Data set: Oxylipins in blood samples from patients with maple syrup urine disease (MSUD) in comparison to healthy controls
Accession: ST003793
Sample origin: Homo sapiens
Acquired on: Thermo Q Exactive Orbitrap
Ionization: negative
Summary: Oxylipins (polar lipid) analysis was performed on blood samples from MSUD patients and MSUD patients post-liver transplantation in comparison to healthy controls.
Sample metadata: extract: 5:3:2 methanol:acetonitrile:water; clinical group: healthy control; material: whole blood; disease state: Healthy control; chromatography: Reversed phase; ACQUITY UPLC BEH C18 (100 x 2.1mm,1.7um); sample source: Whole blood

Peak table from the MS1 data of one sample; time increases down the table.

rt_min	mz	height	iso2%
1.00	128.958	2.0e5	-
1.00	244.120	1.1e5	-
1.00	248.140	8.9e4	-
1.00	355.065	8.7e4	-
1.00	211.108	8.5e4	-
1.00	577.914	8.0e4	-
1.00	430.992	7.4e4	-
1.00	232.109	7.4e4	-
1.00	154.050	1.1e5	-
1.00	210.124	1.1e5	-
1.00	117.044	8.1e4	-
1.00	173.056	7.5e4	-
1.01	242.104	1.1e5	-
1.01	274.131	9.3e4	-
1.01	216.124	6.8e4	-
1.01	250.033	3.5e5	-
1.01	240.004	1.7e5	-
1.01	152.071	1.6e5	-
1.01	192.113	1.6e5	-
1.01	343.973	1.5e5	-
1.01	264.937	1.4e5	-
1.01	368.148	1.1e5	-
1.01	198.040	9.7e4	-
1.01	204.027	9.4e4	-
1.01	165.085	7.9e4	-
1.02	246.941	3.4e5	-
1.02	167.977	9.9e4	-
1.02	312.004	8.9e4	-
1.02	506.992	8.7e4	-
1.02	111.044	7.6e4	-
1.02	240.051	2.7e5	-
1.02	151.039	2.0e5	-
1.02	128.932	2.0e5	-
1.02	516.166	1.3e5	-
1.02	327.936	1.1e5	-
1.03	233.012	1.1e5	-
1.03	206.967	8.3e4	-
1.03	263.115	7.9e4	-
1.04	158.081	2.2e5	-
1.04	422.941	1.1e5	-
1.04	148.076	9.2e4	-
1.04	165.040	7.1e4	-
1.04	331.995	7.0e4	-
1.04	238.120	9.7e4	-
1.04	228.098	7.8e4	-
1.05	152.001	1.6e5	-
1.05	210.077	1.2e5	-
1.05	213.124	9.5e4	-
1.05	264.967	1.5e5	-
1.05	170.081	9.8e4	-
1.05	443.920	8.6e4	-
1.05	156.085	7.6e4	-
1.06	172.039	3.7e5	-
1.06	126.935	2.9e5	-
1.06	241.119	2.6e5	-
1.06	158.071	1.0e5	-
1.06	261.136	9.3e4	-
1.06	204.981	8.9e4	-
1.06	226.119	7.9e4	-
1.06	115.029	7.4e4	-
1.06	200.093	6.9e4	-
1.06	179.093	1.5e5	-
1.06	524.939	1.1e5	-
1.06	344.012	1.1e5	-
1.07	154.974	1.2e5	-
1.07	141.054	7.1e4	-
1.07	301.949	3.3e5	-
1.07	384.143	1.5e5	-
1.07	118.058	1.5e5	-
1.07	345.109	1.3e5	-
1.07	534.213	8.8e4	-
1.07	189.989	8.5e4	-
1.07	104.024	6.7e4	-
1.08	137.023	2.2e5	-
1.08	127.039	1.3e5	-
1.08	136.039	1.1e5	-
1.08	148.963	1.0e5	-
1.08	174.994	1.0e5	-
1.08	168.066	7.7e4	-
1.08	165.018	1.3e5	-
1.08	249.136	1.1e5	-
1.08	169.086	9.8e4	-
1.08	193.883	7.3e4	-
1.08	190.061	7.2e4	-
1.09	426.190	3.6e5	-
1.09	411.982	3.1e5	-
1.09	274.131	7.5e4	-
1.09	150.055	7.4e4	-
1.10	460.176	1.9e5	-
1.10	384.251	1.3e5	-
1.10	277.156	1.0e5	-
1.10	359.990	7.3e4	-
1.10	164.956	3.4e5	-
1.10	189.112	1.4e5	-
1.10	139.039	1.2e5	-
1.10	188.092	1.0e5	-
1.10	415.842	6.9e4	-
1.10	199.892	6.8e4	-
1.10	588.076	6.4e4	-
1.11	344.183	1.6e5	-
1.11	173.990	1.2e5	-
1.11	374.222	7.9e4	-
1.11	158.118	1.1e5	-
1.11	448.945	8.4e4	-
1.11	328.058	7.8e4	-
1.12	199.097	1.0e5	-
1.12	343.978	8.1e4	-
1.12	473.953	1.2e5	-
1.12	137.054	8.0e4	-
1.12	742.069	7.7e4	-
1.12	208.973	7.2e4	-
1.13	213.077	8.7e4	-
1.13	305.069	7.1e4	-
1.14	558.900	5.1e5	-
1.14	463.944	1.3e5	-
1.14	158.071	7.1e4	-
1.14	273.135	7.1e4	-
1.14	168.040	6.8e4	-
1.14	185.081	1.6e5	-
1.14	182.056	7.6e4	-
1.14	228.089	6.9e4	-
1.15	215.093	2.0e5	-
1.15	133.059	8.6e4	-
1.15	167.056	8.1e4	-
1.15	200.093	7.8e4	-
1.15	256.120	7.8e4	-
1.15	263.115	7.3e4	-
1.15	181.072	7.2e4	-
1.15	264.964	1.3e5	-
1.15	176.046	6.5e4	-
1.15	210.950	6.3e4	-
1.16	165.040	7.4e4	-
1.17	381.107	1.1e5	-
1.17	259.014	1.0e5	-
1.17	155.902	6.8e4	-
1.17	415.842	6.7e4	-
1.17	231.088	6.3e4	-
1.18	187.097	2.2e5	-
1.18	197.042	1.4e5	-
1.19	208.983	7.3e4	-
1.19	104.042	6.8e4	-
1.19	134.060	1.1e5	-
1.20	246.038	1.1e5	-
1.20	190.882	7.0e4	-
1.20	123.066	6.7e4	-
1.20	199.892	6.3e4	-
1.20	263.151	5.9e4	-
1.20	190.061	7.0e4	-
1.20	127.075	6.6e4	-
1.21	420.181	3.9e5	-
1.21	157.011	2.5e5	-
1.21	291.408	9.4e4	-
1.21	232.109	8.2e4	-
1.21	208.953	7.7e4	-
1.21	156.998	7.5e4	-
1.21	208.072	6.6e4	-
1.21	204.088	6.0e4	-
1.23	421.185	8.6e4	-
1.23	191.947	6.1e4	-
1.23	165.018	5.8e4	-
1.24	159.938	7.1e4	-
1.24	156.915	6.3e4	-
1.24	207.124	5.7e4	-
1.24	455.124	8.0e4	-
1.25	138.018	7.2e4	-
1.25	150.946	7.1e4	-
1.25	208.973	5.9e4	-
1.25	116.931	6.0e4	-
1.26	171.113	7.9e4	-
1.26	232.998	5.8e4	-
1.26	153.946	5.8e4	-
1.26	126.066	5.6e4	-
1.27	186.113	9.4e4	-
1.27	194.936	6.8e4	-
1.27	237.124	6.1e4	-
1.27	122.984	5.9e4	-
1.28	576.911	5.0e5	-
1.28	218.982	3.2e5	-
1.28	164.947	2.3e5	-
1.28	236.140	1.4e5	-
1.28	368.148	8.7e4	-
1.28	197.129	8.1e4	-
1.28	361.874	7.6e4	-
1.28	201.112	6.1e4	-
1.28	439.130	1.2e5	-
1.28	210.077	8.9e4	-
1.28	164.071	8.4e4	-
1.28	199.892	6.1e4	-
1.29	224.140	7.8e4	-
1.29	327.936	7.3e4	-
1.29	194.923	6.1e4	-
1.29	209.129	9.1e4	-
1.30	108.044	3.4e5	-
1.30	182.081	1.1e5	-
1.30	189.007	9.6e4	-
1.30	287.938	8.2e4	-
1.30	605.910	5.6e4	-
1.30	128.070	1.2e5	-
1.30	264.940	1.2e5	-
1.30	166.086	9.5e4	-
1.30	199.804	6.6e4	-
1.30	114.074	6.1e4	-
1.30	110.060	5.3e4	-
1.30	155.070	5.3e4	-
1.30	172.061	5.1e4	-
1.31	226.918	1.6e5	-
1.31	556.245	1.5e5	-
1.31	153.018	1.2e5	-
1.31	185.117	7.1e4	-
1.31	183.897	6.2e4	-
1.31	168.102	6.2e4	-
1.31	116.920	5.7e4	-
1.32	577.914	8.6e4	-
1.32	618.958	5.9e4	-
1.32	214.108	5.8e4	-
1.33	256.130	2.1e5	-
1.33	183.113	1.6e5	-
1.33	132.065	1.5e5	-
1.33	140.082	1.2e5	-
1.33	229.119	1.0e5	-
1.33	118.050	9.6e4	-
1.33	223.108	8.8e4	-
1.33	184.108	8.2e4	-
1.33	227.140	6.7e4	-
1.33	250.156	6.1e4	-
1.33	458.937	6.0e4	-
1.33	180.912	3.0e5	-
1.33	255.135	2.9e5	-
1.33	157.097	2.5e5	-
1.33	154.086	2.0e5	-
1.33	146.081	1.7e5	-
1.33	184.097	1.4e5	-
1.33	216.124	1.3e5	-
1.33	213.124	1.2e5	-
1.33	170.081	1.0e5	-
1.33	252.135	9.3e4	-
1.33	266.151	7.2e4	-
1.33	327.936	7.1e4	-
1.33	239.140	6.4e4	-
1.34	308.916	1.6e5	-
1.34	332.927	1.2e5	-
1.34	270.146	7.1e4	-
1.34	164.034	6.6e4	-
1.34	604.906	3.3e5	-
1.34	348.905	2.7e5	-
1.34	164.934	2.1e5	-
1.34	411.926	1.9e5	-
1.34	158.974	1.8e5	-
1.34	384.901	1.8e5	-
1.34	547.957	1.8e5	-
1.34	448.004	1.7e5	-
1.34	626.888	1.4e5	-
1.34	248.900	1.4e5	-
1.34	377.921	1.3e5	-
1.34	173.117	6.6e4	-
1.34	116.938	6.6e4	-
1.34	369.983	6.6e4	-
1.34	319.994	6.2e4	-
1.34	254.115	6.1e4	-
1.34	239.060	5.8e4	-
1.34	418.165	5.2e4	-
1.35	118.058	5.6e4	-
1.36	385.851	1.1e5	-
1.37	231.931	5.7e4	-
1.37	159.938	5.1e4	-
1.37	135.044	5.1e4	-
1.37	155.070	5.4e4	-
1.38	317.863	1.2e5	-
1.38	139.907	6.7e4	-
1.38	237.124	6.2e4	-
1.39	370.886	8.7e4	-
1.39	232.998	6.9e4	-
1.40	211.108	1.1e5	-
1.40	266.151	7.8e4	-
1.40	320.872	1.1e5	-
1.40	204.966	6.3e4	-
1.41	248.909	7.9e4	-
1.41	112.998	7.3e4	-
1.41	135.044	5.0e4	-
1.41	139.086	1.5e5	-
1.41	366.877	7.3e4	-
1.41	110.060	5.5e4	-
1.42	559.903	1.0e5	-
1.43	321.869	1.4e5	-
1.44	203.001	2.3e5	-
1.44	146.024	1.7e5	-
1.44	172.097	1.2e5	-
1.45	463.195	1.5e5	-
1.45	154.097	1.4e5	-
1.45	139.061	6.1e4	-
1.45	239.140	6.1e4	-
1.45	283.082	5.4e4	-
1.46	243.135	8.4e4	-
1.46	173.092	8.2e4	-
1.46	112.998	6.0e4	-
1.46	191.947	6.4e4	-
1.47	183.077	5.1e5	-
1.47	248.140	1.1e5	-
1.47	135.030	7.1e4	-
1.47	123.066	6.8e4	-
1.47	184.108	5.9e4	-
1.47	155.902	5.4e4	-
1.48	156.915	5.9e4	-
1.48	126.074	5.7e4	-
1.49	199.882	9.8e4	-
1.49	167.082	5.0e5	-
1.49	137.071	4.6e5	-
1.49	220.109	2.6e5	-
1.49	168.113	2.3e5	-
1.49	222.124	1.7e5	-
1.49	250.120	9.7e4	-
1.49	265.131	8.0e4	-
1.49	241.109	6.1e4	-
1.49	153.946	6.1e4	-
1.50	215.103	1.0e5	-
1.50	199.892	6.8e4	-
1.51	116.931	6.5e4	-
1.51	422.941	6.5e4	-
1.51	594.877	6.5e4	-
1.51	138.018	6.4e4	-
1.51	202.083	5.9e4	-
1.51	204.114	1.5e5	-
1.51	202.108	1.4e5	-
1.51	122.060	8.3e4	-
1.51	464.208	8.3e4	-
1.52	169.097	3.4e5	-
1.52	111.055	2.9e5	-
1.52	185.092	1.5e5	-
1.52	193.098	1.4e5	-
1.52	259.130	7.8e4	-
1.52	123.038	7.7e4	-
1.52	282.146	7.0e4	-
1.52	239.115	6.7e4	-
1.52	231.931	6.6e4	-
1.53	136.893	1.0e5	-
1.54	153.102	4.9e5	-
1.54	143.045	4.5e5	-
1.54	143.081	2.4e5	-
1.54	199.108	1.3e5	-
1.54	264.940	7.0e4	-
1.54	154.897	6.5e4	-
1.54	177.102	6.0e4	-
1.54	212.002	5.9e4	-
1.54	294.146	9.0e4	-
1.55	247.120	2.0e5	-
1.55	152.082	1.8e5	-
1.55	188.006	1.4e5	-
1.55	633.128	8.4e4	-
1.55	150.055	8.4e4	-
1.55	262.131	8.0e4	-
1.55	246.100	7.6e4	-
1.55	147.030	7.4e4	-
1.55	370.886	6.4e4	-
1.55	164.065	6.1e4	-
1.55	223.120	1.1e5	-
1.55	149.054	9.3e4	-
1.55	115.013	7.0e4	-
1.56	208.109	3.5e5	-
1.56	107.049	3.4e5	-
1.56	131.060	1.1e5	-
1.56	484.174	7.9e4	-
1.56	248.909	7.2e4	-
1.56	291.408	6.7e4	-
1.57	154.894	1.2e5	-
1.57	261.136	1.1e5	-
1.57	207.113	1.1e5	-
1.57	228.099	9.1e4	-
1.57	254.995	7.9e4	-
1.58	207.124	8.0e4	-
1.58	145.061	7.3e4	-
1.59	155.892	1.4e5	-
1.59	187.015	1.0e5	-
1.59	190.006	6.5e4	-
1.59	258.136	6.9e4	-
1.59	241.109	5.8e4	-
1.60	156.077	1.2e5	-
1.60	227.104	9.7e4	-
1.60	207.011	8.2e4	-
1.60	126.074	6.8e4	-
1.60	257.115	6.7e4	-
1.60	532.197	6.4e4	-
1.60	246.886	6.2e4	-
1.60	183.067	5.6e4	-
1.61	182.093	4.2e5	-
1.61	221.104	2.5e5	-
1.61	233.104	2.2e5	-
1.61	170.093	2.0e5	-
1.61	235.120	2.0e5	-
1.61	202.098	1.8e5	-
1.61	190.073	1.2e5	-
1.61	234.125	1.1e5	-
1.61	123.066	9.7e4	-
1.61	228.089	9.1e4	-
1.61	264.937	9.0e4	-
1.61	277.131	7.4e4	-
1.61	248.115	7.4e4	-
1.61	234.099	7.0e4	-
1.61	115.029	7.0e4	-
1.61	158.035	6.3e4	-
1.61	241.012	6.1e4	-
